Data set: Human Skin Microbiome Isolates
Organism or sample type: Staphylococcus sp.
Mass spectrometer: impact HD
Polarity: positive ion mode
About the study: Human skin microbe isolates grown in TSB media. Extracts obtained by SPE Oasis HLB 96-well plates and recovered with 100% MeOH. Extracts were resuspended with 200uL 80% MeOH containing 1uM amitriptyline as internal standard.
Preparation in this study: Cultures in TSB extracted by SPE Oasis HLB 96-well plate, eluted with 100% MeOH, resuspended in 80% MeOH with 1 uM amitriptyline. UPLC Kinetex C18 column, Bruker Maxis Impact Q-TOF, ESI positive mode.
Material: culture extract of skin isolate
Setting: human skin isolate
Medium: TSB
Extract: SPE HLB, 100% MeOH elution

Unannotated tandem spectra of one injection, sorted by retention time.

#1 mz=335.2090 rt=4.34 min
84.0466 ... 5
107.0573 ... 7
110.0437 ... 5
120.0527 ... 5
121.0346 ... 4
130.9760 ... 7
148.9875 ... 7
169.0770 ... 5
317.1932 ... 6
333.1572 ... 16
333.1882 ... 7
335.2088 ... 100

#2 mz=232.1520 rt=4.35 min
86.0279 ... 4
91.0223 ... 13
95.0171 ... 3
98.0299 ... 13
103.0226 ... 7
104.0321 ... 4
112.9631 ... 3
117.0416 ... 12
119.0577 ... 100
120.0591 ... 11
126.0645 ... 8
130.9743 ... 6
148.9862 ... 5
160.0255 ... 3
167.0053 ... 3
232.1523 ... 23

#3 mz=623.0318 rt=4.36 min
125.9645 ... 4
269.9229 ... 4
287.9358 ... 3
289.9303 ... 7
290.9151 ... 4
291.9263 ... 5
311.9363 ... 4
329.9471 ... 5
331.9435 ... 12
333.9393 ... 4
351.9509 ... 10
352.9349 ... 4
353.9465 ... 5
373.9567 ... 4
393.9638 ... 23
395.9592 ... 5
413.9701 ... 15
415.9656 ... 14
455.9826 ... 20
457.9784 ... 6
475.9903 ... 22
477.9855 ... 38
478.9829 ... 4
540.0036 ... 100
541.0053 ... 9
558.0140 ... 31
623.0314 ... 81

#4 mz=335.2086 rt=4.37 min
70.0348 ... 6
84.0502 ... 6
110.0410 ... 9
130.9743 ... 6
136.0533 ... 6
147.0186 ... 5
148.9876 ... 11
172.0835 ... 6
174.1056 ... 8
220.1112 ... 8
290.1386 ... 7
317.1971 ... 14
333.1543 ... 19
335.2091 ... 100

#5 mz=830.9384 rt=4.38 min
84.0479 ... 9
86.0273 ... 11
86.0633 ... 15
120.0526 ... 15
129.0754 ... 31
143.0585 ... 11
155.0596 ... 16
188.0513 ... 17
205.0770 ... 14
211.1270 ... 10
226.1046 ... 11
228.1506 ... 13
231.0620 ... 57
244.1124 ... 25
258.0940 ... 17
286.1288 ... 12
302.1062 ... 46
303.1105 ... 12
333.1823 ... 86
334.1844 ... 18
341.1732 ... 43
399.1304 ... 21
417.1377 ... 100
418.1414 ... 30
432.2513 ... 10
456.2000 ... 9
502.2246 ... 13
530.2250 ... 57
531.2263 ... 16
587.3100 ... 11
643.3082 ... 37
644.3127 ... 17
645.3368 ... 12
660.3783 ... 11
717.3948 ... 16
718.3932 ... 12

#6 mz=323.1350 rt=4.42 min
110.0430 ... 14
124.9934 ... 7
130.9751 ... 17
159.0970 ... 7
187.0074 ... 12
195.0642 ... 6
201.0657 ... 5
211.1255 ... 7
251.1100 ... 40
321.1793 ... 6
323.1331 ... 100

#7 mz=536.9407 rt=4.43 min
70.0298 ... 43
84.0479 ... 28
86.0266 ... 15
86.0668 ... 9
102.0240 ... 11
110.0403 ... 13
120.0524 ... 23
129.0756 ... 37
136.0514 ... 18
166.0644 ... 17
169.1106 ... 30
171.0528 ... 18
181.0745 ... 13
195.0908 ... 13
197.1088 ... 16
211.1253 ... 12
217.1166 ... 15
226.1385 ... 29
227.0885 ... 19
240.1162 ... 26
245.1125 ... 14
258.1306 ... 13
263.1249 ... 100
264.1290 ... 19
280.1778 ... 23
326.1613 ... 18
355.1901 ... 9
371.1682 ... 11
372.1962 ... 11
376.1516 ... 9
389.1829 ... 19
486.2475 ... 10
511.2621 ... 11
534.3868 ... 18
535.3251 ... 18
535.3557 ... 14

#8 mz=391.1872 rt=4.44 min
110.0416 ... 2
126.9925 ... 2
130.9739 ... 3
147.0546 ... 4
154.9921 ... 7
167.0296 ... 2
179.0303 ... 3
181.0465 ... 3
191.0319 ... 3
194.0569 ... 2
195.0284 ... 4
195.0640 ... 4
211.0591 ... 26
212.0628 ... 3
213.0559 ... 2
227.0573 ... 7
303.0941 ... 4
318.1148 ... 11
319.1226 ... 3
331.1259 ... 2
335.1207 ... 22
336.1270 ... 4
359.1582 ... 52
360.1624 ... 15
361.1587 ... 3
374.1822 ... 88
375.1873 ... 26
376.1820 ... 5
389.2135 ... 9
391.1872 ... 100

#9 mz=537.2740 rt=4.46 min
70.0298 ... 39
84.0488 ... 28
86.0642 ... 23
110.0412 ... 10
115.0588 ... 18
116.0420 ... 12
120.0532 ... 15
127.0604 ... 15
129.0752 ... 49
130.9732 ... 12
133.0719 ... 8
136.0503 ... 26
155.0597 ... 8
169.0738 ... 8
169.1118 ... 28
171.0545 ... 24
181.0754 ... 17
197.1092 ... 27
201.1006 ... 8
211.1259 ... 10
217.1155 ... 10
226.1370 ... 24
227.0850 ... 8
240.1171 ... 18
243.1251 ... 10
245.1103 ... 16
263.1232 ... 100
264.1277 ... 21
278.1598 ... 29
280.1762 ... 35
326.1596 ... 10
371.1684 ... 11
389.1783 ... 22
392.1833 ... 8
534.3885 ... 15
535.3185 ... 19

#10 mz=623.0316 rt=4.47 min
125.9648 ... 4
269.9223 ... 5
287.9336 ... 4
289.9302 ... 8
290.9149 ... 6
291.9254 ... 4
311.9347 ... 4
329.9474 ... 5
331.9433 ... 13
333.9382 ... 4
351.9508 ... 9
352.9359 ... 4
353.9457 ... 5
373.9551 ... 5
393.9631 ... 24
395.9586 ... 5
413.9702 ... 15
415.9654 ... 13
455.9830 ... 22
457.9777 ... 6
475.9890 ... 24
477.9851 ... 39
478.9809 ... 4
540.0035 ... 100
541.0060 ... 9
558.0146 ... 33
623.0310 ... 89

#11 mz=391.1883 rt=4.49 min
70.0314 ... 2
110.0415 ... 3
119.0579 ... 2
120.0517 ... 4
129.0760 ... 2
130.9738 ... 4
138.9941 ... 3
147.0526 ... 3
148.9859 ... 3
152.9781 ... 3
154.9915 ... 9
166.9965 ... 3
167.0285 ... 2
176.0600 ... 2
179.0314 ... 3
193.0478 ... 3
195.0295 ... 4
211.0591 ... 30
212.0638 ... 5
227.0550 ... 5
228.0538 ... 2
286.1375 ... 2
303.0917 ... 6
304.0935 ... 2
318.1186 ... 9
335.1189 ... 17
336.1251 ... 7
359.1583 ... 45
360.1624 ... 12
361.1585 ... 5
374.1818 ... 94
375.1868 ... 31
376.1846 ... 6
389.2159 ... 10
391.1870 ... 100

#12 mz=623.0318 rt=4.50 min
269.9227 ... 5
274.9185 ... 4
287.9345 ... 6
289.9301 ... 8
290.9150 ... 5
291.9256 ... 5
309.9398 ... 4
311.9359 ... 4
329.9472 ... 5
331.9435 ... 14
351.9503 ... 10
353.9456 ... 5
373.9555 ... 6
393.9633 ... 25
395.9576 ... 4
413.9704 ... 15
415.9653 ... 14
455.9819 ... 20
457.9779 ... 7
475.9894 ... 25
477.9845 ... 39
540.0040 ... 100
541.0070 ... 10
558.0150 ... 34
623.0315 ... 92

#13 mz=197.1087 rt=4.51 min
70.0294 ... 60
72.0465 ... 19
98.0286 ... 61
98.9430 ... 16
100.0435 ... 13
124.0850 ... 47
124.9922 ... 8
125.0859 ... 5
126.0537 ... 5
127.0609 ... 8
130.9761 ... 5
135.0648 ... 6
141.1129 ... 14
148.9872 ... 7
153.0442 ... 7
154.0506 ... 100
155.0557 ... 12
169.1104 ... 35
170.1156 ... 5
195.0933 ... 6
197.1081 ... 46

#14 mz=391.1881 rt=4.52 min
110.0427 ... 28
156.0528 ... 20
195.0908 ... 25
197.1093 ... 23
211.0591 ... 33
249.1301 ... 20
335.1169 ... 29
343.2109 ... 19
359.1589 ... 49
374.1787 ... 100
375.1911 ... 29
389.2131 ... 66

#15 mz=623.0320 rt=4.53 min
125.9645 ... 4
269.9231 ... 5
287.9350 ... 5
289.9300 ... 8
290.9146 ... 4
311.9349 ... 4
329.9485 ... 5
331.9449 ... 12
351.9510 ... 9
353.9476 ... 5
373.9578 ... 4
391.9684 ... 4
393.9628 ... 24
413.9697 ... 15
415.9660 ... 15
455.9826 ... 20
457.9785 ... 6
475.9890 ... 23
477.9859 ... 38
478.9864 ... 4
540.0036 ... 100
541.0067 ... 10
558.0149 ... 35
559.0191 ... 4
623.0319 ... 87

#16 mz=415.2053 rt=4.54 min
91.0221 ... 4
107.0560 ... 11
117.0416 ... 3
119.0574 ... 100
120.0603 ... 11
133.0397 ... 3
135.0542 ... 14
136.0573 ... 3

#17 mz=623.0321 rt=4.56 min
269.9234 ... 4
289.9299 ... 6
290.9155 ... 4
291.9272 ... 4
331.9440 ... 11
351.9506 ... 8
353.9473 ... 4
373.9558 ... 4
393.9639 ... 21
395.9583 ... 4
413.9703 ... 14
415.9670 ... 13
455.9821 ... 20
457.9784 ... 7
475.9893 ... 22
477.9854 ... 37
478.9821 ... 4
540.0034 ... 100
541.0049 ... 9
558.0150 ... 33
623.0314 ... 86

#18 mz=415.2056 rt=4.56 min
84.0483 ... 3
91.0234 ... 5
107.0563 ... 16
110.0434 ... 3
117.0415 ... 3
119.0576 ... 100
120.0604 ... 14
129.0752 ... 3
130.9727 ... 2
135.0548 ... 13
136.0582 ... 3
148.9864 ... 2

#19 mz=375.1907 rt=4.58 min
126.9943 ... 2
138.9958 ... 2
154.9923 ... 5
179.0312 ... 10
194.0561 ... 2
195.0634 ... 5
211.0602 ... 19
212.0644 ... 4
287.0977 ... 4
302.1218 ... 8
315.1306 ... 3
319.1251 ... 11
320.1284 ... 3
343.1635 ... 74
344.1664 ... 21
345.1634 ... 4
358.1872 ... 100
359.1907 ... 30
360.1870 ... 6
375.1906 ... 96

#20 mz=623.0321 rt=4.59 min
125.9646 ... 5
269.9218 ... 5
289.9307 ... 8
290.9142 ... 4
311.9362 ... 4
331.9436 ... 12
333.9398 ... 4
351.9507 ... 9
353.9444 ... 4
373.9564 ... 4
391.9685 ... 4
393.9632 ... 23
413.9700 ... 15
415.9659 ... 15
455.9825 ... 18
457.9787 ... 7
475.9895 ... 22
477.9848 ... 37
540.0035 ... 100
541.0062 ... 9
558.0143 ... 33
623.0312 ... 91

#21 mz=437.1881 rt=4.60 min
70.0303 ... 5
84.0479 ... 2
110.0425 ... 2
129.0755 ... 3
148.9865 ... 3
211.0584 ... 2
229.1367 ... 3
358.1860 ... 5
375.1896 ... 12
376.1960 ... 3
397.1734 ... 100
398.1773 ... 21
399.1750 ... 4
412.1780 ... 2
415.1833 ... 18
416.1892 ... 4
421.1871 ... 2
421.6834 ... 2
437.1857 ... 37

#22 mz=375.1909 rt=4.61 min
126.9943 ... 2
138.9952 ... 3
154.9922 ... 5
179.0315 ... 10
194.0559 ... 2
195.0637 ... 5
211.0602 ... 21
212.0644 ... 4
287.0983 ... 4
302.1223 ... 8
315.1295 ... 2
319.1253 ... 12
320.1286 ... 3
343.1632 ... 72
344.1659 ... 19
345.1639 ... 4
358.1871 ... 100
359.1906 ... 30
360.1882 ... 7
375.1908 ... 99

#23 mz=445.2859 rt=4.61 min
72.0456 ... 16
129.0751 ... 2
186.1282 ... 100
187.1318 ... 17
214.1254 ... 11
215.1259 ... 2
314.1844 ... 4
369.1831 ... 2
375.1919 ... 3

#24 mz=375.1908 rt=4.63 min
138.9957 ... 3
154.9921 ... 5
179.0314 ... 10
194.0566 ... 3
195.0636 ... 6
211.0601 ... 20
212.0643 ... 3
287.0974 ... 4
302.1212 ... 8
315.1317 ... 3
319.1253 ... 11
320.1283 ... 3
343.1628 ... 75
344.1660 ... 21
345.1643 ... 5
358.1870 ... 100
359.1904 ... 30
360.1870 ... 6
375.1903 ... 90

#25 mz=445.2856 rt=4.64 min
72.0457 ... 18
86.0631 ... 2
99.0144 ... 2
129.0753 ... 3
132.0744 ... 2
186.1277 ... 100
187.1321 ... 12
214.1265 ... 13
285.0883 ... 2
314.1857 ... 3
325.2629 ... 3
327.2825 ... 4
369.1870 ... 3

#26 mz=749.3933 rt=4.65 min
70.0298 ... 6
71.0323 ... 2
86.0260 ... 4
86.0628 ... 3
120.0525 ... 3
127.0584 ... 3
129.0760 ... 6
130.0229 ... 2
130.9751 ... 2
141.0791 ... 3
148.9870 ... 2
155.0565 ... 6
169.1090 ... 5
171.0542 ... 6
183.1277 ... 3
186.1032 ... 3
189.0659 ... 3
226.1065 ... 2
226.1358 ... 3
227.0864 ... 3
233.1086 ... 3
242.0966 ... 3
263.1254 ... 9
284.1111 ... 3
286.1306 ... 2
341.1759 ... 2
358.1898 ... 5
360.1819 ... 10
375.1907 ... 100
376.1921 ... 21
377.1926 ... 9
378.1895 ... 3
378.2508 ... 4
379.2568 ... 3
437.1918 ... 7
438.1895 ... 2

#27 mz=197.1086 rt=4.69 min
70.0302 ... 32
72.0452 ... 16
77.0046 ... 4
91.0233 ... 13
98.0293 ... 56
98.9439 ... 6
100.0450 ... 16
105.0034 ... 20
116.9578 ... 9
119.0228 ... 7
124.0847 ... 45
130.9744 ... 4
137.0446 ... 5
141.1131 ... 5
142.9305 ... 5
152.0858 ... 5
153.0419 ... 20
153.1138 ... 5
154.0491 ... 100
155.0518 ... 9
169.1110 ... 29
170.1154 ... 5
180.0787 ... 7
195.0954 ... 5
197.1072 ... 28

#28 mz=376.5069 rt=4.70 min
70.0300 ... 16
84.0468 ... 10
95.0556 ... 12
109.0359 ... 11
110.0434 ... 16
112.9618 ... 12
120.0516 ... 35
123.0878 ... 10
129.0430 ... 11
129.0767 ... 17
130.9749 ... 55
135.0557 ... 11
135.0936 ... 13
136.0477 ... 12
147.0910 ... 10
148.9882 ... 41
154.9893 ... 12
167.0009 ... 21
211.0598 ... 32
211.1275 ... 18
223.0321 ... 34
231.1112 ... 12
287.0989 ... 11
302.1251 ... 16
318.2293 ... 11
319.1263 ... 19
335.1300 ... 10
343.1631 ... 79
358.1873 ... 100
359.1908 ... 26

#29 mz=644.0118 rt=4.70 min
70.0281 ... 9
81.0368 ... 9
84.0474 ... 6
86.0255 ... 8
86.0639 ... 14
97.0727 ... 8
110.0430 ... 10
115.0562 ... 10
120.0537 ... 9
123.0887 ... 15
125.1061 ... 6
129.0749 ... 18
136.0504 ... 6
137.1057 ... 6
148.9882 ... 8
151.1220 ... 7
153.0799 ... 6
155.0594 ... 7
163.0386 ... 8
169.0747 ... 8
169.1126 ... 12
171.0546 ... 11
173.1084 ... 8
183.1274 ... 13
199.0860 ... 8
211.0901 ... 8
225.2041 ... 21
243.2171 ... 8
244.2143 ... 6
263.1198 ... 10
267.1577 ... 6
299.2460 ... 100
300.2486 ... 25
315.1405 ... 6
317.2615 ... 10
644.0089 ... 18

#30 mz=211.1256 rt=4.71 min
70.0295 ... 57
72.0107 ... 5
82.9469 ... 5
84.0484 ... 5
86.0636 ... 17
92.9886 ... 12
96.0514 ... 5
98.0291 ... 88
100.0400 ... 5
104.9826 ... 7
105.0039 ... 8
111.9975 ... 8
112.9606 ... 5
114.0630 ... 25
120.0552 ... 5
121.0047 ... 5
126.0514 ... 9
127.0597 ... 11
130.9771 ... 6
137.0443 ... 8
138.1018 ... 75
153.0420 ... 16
154.0502 ... 100
155.0564 ... 8
155.1302 ... 13
166.0981 ... 5
179.0848 ... 8
180.0855 ... 5
183.1278 ... 25
185.0534 ... 6
194.1011 ... 10
209.1309 ... 5
211.1246 ... 79

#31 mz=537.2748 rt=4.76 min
70.0299 ... 7
84.0466 ... 3
86.0266 ... 2
110.0406 ... 2
116.0449 ... 4
120.0521 ... 5
129.0756 ... 8
130.9751 ... 3
136.0495 ... 5
155.0573 ... 3
169.1116 ... 4
195.1221 ... 2
197.1078 ... 5
211.1250 ... 3
217.1176 ... 3
226.1038 ... 2
226.1369 ... 6
261.0595 ... 2
263.1242 ... 15
264.1274 ... 3
279.1179 ... 2
326.1584 ... 3
355.1877 ... 2
389.1781 ... 3
405.1558 ... 7
423.1627 ... 5
443.1723 ... 7
444.1797 ... 3
461.1833 ... 100
462.1856 ... 23
463.1855 ... 3
479.1948 ... 31
480.1982 ... 6
481.1960 ... 3
535.2443 ... 2
535.3118 ... 2

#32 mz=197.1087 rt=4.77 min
70.0296 ... 45
72.0455 ... 14
77.0047 ... 7
91.0226 ... 33
92.9895 ... 5
95.0177 ... 14
98.0291 ... 47
98.9441 ... 12
99.0330 ... 6
100.0463 ... 8
105.0042 ... 50
106.0081 ... 5
110.0371 ... 5
119.0208 ... 30
124.0852 ... 38
125.0864 ... 5
126.0507 ... 6
132.9319 ... 4
135.0643 ... 8
141.1108 ... 10
153.0412 ... 21
154.0493 ... 100
169.1106 ... 21
180.0807 ... 6
195.0925 ... 8
197.1094 ... 37

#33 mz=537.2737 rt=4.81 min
70.0288 ... 15
84.0123 ... 9
84.0476 ... 10
86.0666 ... 7
102.0231 ... 7
120.0527 ... 11
129.0773 ... 21
136.0488 ... 6
148.9877 ... 7
155.0603 ... 6
169.1108 ... 13
171.0549 ... 9
197.1109 ... 6
209.0700 ... 7
211.1206 ... 9
215.1013 ... 5
217.1175 ... 17
226.1022 ... 6
226.1405 ... 8
231.1017 ... 6
245.1095 ... 9
261.1126 ... 6
263.1255 ... 30
264.1301 ... 11
327.1630 ... 5
423.1647 ... 6
443.1711 ... 18
444.1755 ... 7
461.1849 ... 100
462.1857 ... 20
463.1865 ... 6
479.1910 ... 19
480.1960 ... 10
534.3331 ... 6
534.3780 ... 11
535.3488 ... 8

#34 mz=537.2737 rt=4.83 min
70.0321 ... 7
84.0486 ... 5
86.0648 ... 5
102.0245 ... 3
110.0443 ... 6
120.0529 ... 13
129.0777 ... 9
136.0517 ... 9
166.0668 ... 3
167.0567 ... 3
169.1112 ... 9
183.1267 ... 3
197.1118 ... 6
209.0701 ... 3
217.1171 ... 4
226.1372 ... 5
245.1096 ... 5
247.1288 ... 3
263.1256 ... 19
264.1268 ... 4
326.1633 ... 3
376.1663 ... 4
389.1768 ... 6
389.2126 ... 3
405.1514 ... 9
443.1704 ... 31
444.1755 ... 6
461.1820 ... 100
462.1868 ... 29
463.1832 ... 6
479.1949 ... 27
480.1980 ... 4
484.1929 ... 3
534.3827 ... 7
535.3319 ... 5
535.3751 ... 4

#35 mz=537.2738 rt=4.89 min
70.0310 ... 17
84.0484 ... 11
120.0540 ... 15
129.0761 ... 22
130.9741 ... 7
136.0491 ... 12
143.0592 ... 7
148.9873 ... 8
168.9942 ... 7
169.1136 ... 23
171.0574 ... 6
197.1116 ... 15
217.1127 ... 9
226.1386 ... 15
227.0840 ... 9
227.1382 ... 7
245.1127 ... 22
258.1323 ... 7
263.1258 ... 49
264.1276 ... 7
270.1275 ... 7
286.1259 ... 7
326.1591 ... 11
389.1779 ... 9
405.1580 ... 7
443.1741 ... 26
444.1713 ... 8
461.1837 ... 100
462.1868 ... 29
463.1838 ... 12
479.1945 ... 19
480.1968 ... 12
482.2817 ... 7
534.3834 ... 21
535.2947 ... 11
535.3884 ... 6

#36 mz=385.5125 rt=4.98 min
70.0305 ... 9
84.0490 ... 6
85.0680 ... 5
110.0443 ... 5
123.0893 ... 7
129.0758 ... 6
132.0735 ... 6
136.0522 ... 6
148.9890 ... 16
269.2333 ... 100
270.2380 ... 24

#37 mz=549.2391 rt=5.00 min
70.0300 ... 5
120.0529 ... 8
127.0590 ... 4
129.0742 ... 7
130.9744 ... 7
143.0559 ... 4
147.0501 ... 3
148.9879 ... 6
155.0579 ... 4
171.0546 ... 4
183.1280 ... 14
197.0668 ... 4
197.1081 ... 4
199.0942 ... 4
211.1247 ... 10
229.1418 ... 8
233.1113 ... 4
239.1353 ... 4
326.1990 ... 7
347.2119 ... 3
419.1699 ... 21
420.1735 ... 4
437.1816 ... 13
438.1870 ... 3
439.1835 ... 3
457.1878 ... 21
458.1902 ... 5
475.2011 ... 100
476.2032 ... 36
477.1954 ... 8
493.2106 ... 32
494.2130 ... 9
495.2069 ... 4
546.3368 ... 4
547.2180 ... 11
547.3588 ... 34

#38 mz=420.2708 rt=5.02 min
86.9427 ... 5
95.0523 ... 7
98.9439 ... 7
100.9599 ... 7
105.0405 ... 5
106.9863 ... 14
109.0728 ... 6
110.0429 ... 10
112.9616 ... 14
116.0395 ... 7
119.9828 ... 27
121.9976 ... 15
130.9760 ... 68
131.9787 ... 7
132.0221 ... 7
133.0051 ... 11
148.9880 ... 52
150.0350 ... 7
160.0195 ... 11
166.9992 ... 22
178.0341 ... 11
179.0166 ... 100
180.0188 ... 12
196.0439 ... 13
211.1236 ... 16
223.0305 ... 5
266.2294 ... 8
299.2441 ... 15
312.2413 ... 26
313.2425 ... 6
344.2133 ... 11
349.9552 ... 6
353.9487 ... 5
360.2376 ... 9
393.9561 ... 5
417.2500 ... 7

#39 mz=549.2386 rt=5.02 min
70.0301 ... 13
86.0278 ... 6
120.0528 ... 9
127.0611 ... 6
129.0739 ... 6
130.9752 ... 9
148.9931 ... 7
155.0593 ... 8
164.9671 ... 6
167.0003 ... 8
171.0517 ... 7
183.1278 ... 13
211.1270 ... 16
226.1386 ... 5
229.1372 ... 20
263.1224 ... 7
383.1548 ... 8
401.1664 ... 14
402.1638 ... 6
414.2326 ... 14
419.1717 ... 19
437.1835 ... 17
457.1884 ... 35
458.1865 ... 10
459.1905 ... 9
475.1995 ... 100
476.2065 ... 26
477.2076 ... 12
493.2067 ... 22
493.9926 ... 6
494.2159 ... 6
501.2112 ... 6
546.3459 ... 8
546.3801 ... 6
547.2222 ... 8
547.3555 ... 57

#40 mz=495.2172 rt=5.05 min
86.0640 ... 3
105.0038 ... 63
106.0064 ... 3
120.0535 ... 2
129.0782 ... 2
166.9990 ... 3
184.0513 ... 4
195.0678 ... 3
211.0598 ... 12
212.0645 ... 5
267.1578 ... 2
318.1072 ... 2
373.1728 ... 4
374.1806 ... 3
419.1721 ... 2
439.1526 ... 21
440.1548 ... 5
441.1536 ... 3
475.1927 ... 2
478.2149 ... 6
479.2220 ... 2
493.2764 ... 3
495.2165 ... 100
